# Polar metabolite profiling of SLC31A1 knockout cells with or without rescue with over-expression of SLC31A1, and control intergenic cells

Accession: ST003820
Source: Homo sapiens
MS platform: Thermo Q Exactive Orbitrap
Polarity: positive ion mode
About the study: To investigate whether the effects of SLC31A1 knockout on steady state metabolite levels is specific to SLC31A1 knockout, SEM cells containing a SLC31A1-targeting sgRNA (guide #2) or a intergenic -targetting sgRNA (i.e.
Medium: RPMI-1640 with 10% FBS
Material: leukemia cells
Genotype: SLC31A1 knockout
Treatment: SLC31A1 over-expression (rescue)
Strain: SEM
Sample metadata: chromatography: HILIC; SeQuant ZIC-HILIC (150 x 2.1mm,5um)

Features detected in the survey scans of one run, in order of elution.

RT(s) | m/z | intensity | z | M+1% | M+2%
271 | 218.139 | 1.6e6 | 1 | 12 | -
271 | 457.201 | 6.8e5 | - | - | -
271 | 256.047 | 4.8e5 | - | - | -
271 | 199.983 | 4.4e5 | - | - | -
271 | 792.971 | 2.4e5 | - | - | -
273 | 114.062 | 2.3e5 | - | - | -
274 | 124.087 | 1.9e6 | - | - | -
274 | 73.076 | 1.6e6 | - | - | -
276 | 173.092 | 8.2e5 | - | - | -
276 | 115.086 | 6.1e5 | - | - | -
276 | 115.063 | 4.7e5 | - | - | -
276 | 130.063 | 2.1e5 | - | - | -
278 | 258.170 | 3.8e5 | - | - | -
278 | 114.062 | 2.5e5 | - | - | -
278 | 166.072 | 2.3e5 | - | - | -
279 | 118.082 | 2.7e5 | - | - | -
281 | 155.081 | 1.8e6 | 1 | 9 | -
281 | 129.071 | 2.0e5 | - | - | -
282 | 201.087 | 1.7e6 | 1 | 10 | -
282 | 241.155 | 1.1e6 | 1 | 15 | -
282 | 155.062 | 3.9e5 | - | - | -
282 | 791.967 | 3.8e5 | - | - | -
284 | 870.948 | 1.9e5 | - | - | -
286 | 255.043 | 2.3e6 | - | - | -
286 | 309.065 | 3.5e5 | - | - | -
287 | 88.076 | 1.1e6 | - | - | -
290 | 73.076 | 1.4e6 | - | - | -
290 | 112.087 | 1.3e6 | - | - | -
290 | 103.054 | 7.7e5 | - | - | -
290 | 364.990 | 2.5e5 | - | - | -
290 | 367.005 | 2.2e5 | - | - | -
290 | 150.102 | 2.1e5 | - | - | -
292 | 228.159 | 3.6e5 | - | - | -
292 | 176.104 | 2.3e5 | - | - | -
293 | 128.101 | 1.8e6 | - | - | -
293 | 108.044 | 3.3e5 | - | - | -
293 | 166.078 | 3.2e5 | - | - | -
295 | 124.087 | 2.7e6 | - | - | -
295 | 98.071 | 1.4e6 | - | - | -
297 | 187.108 | 2.3e5 | - | - | -
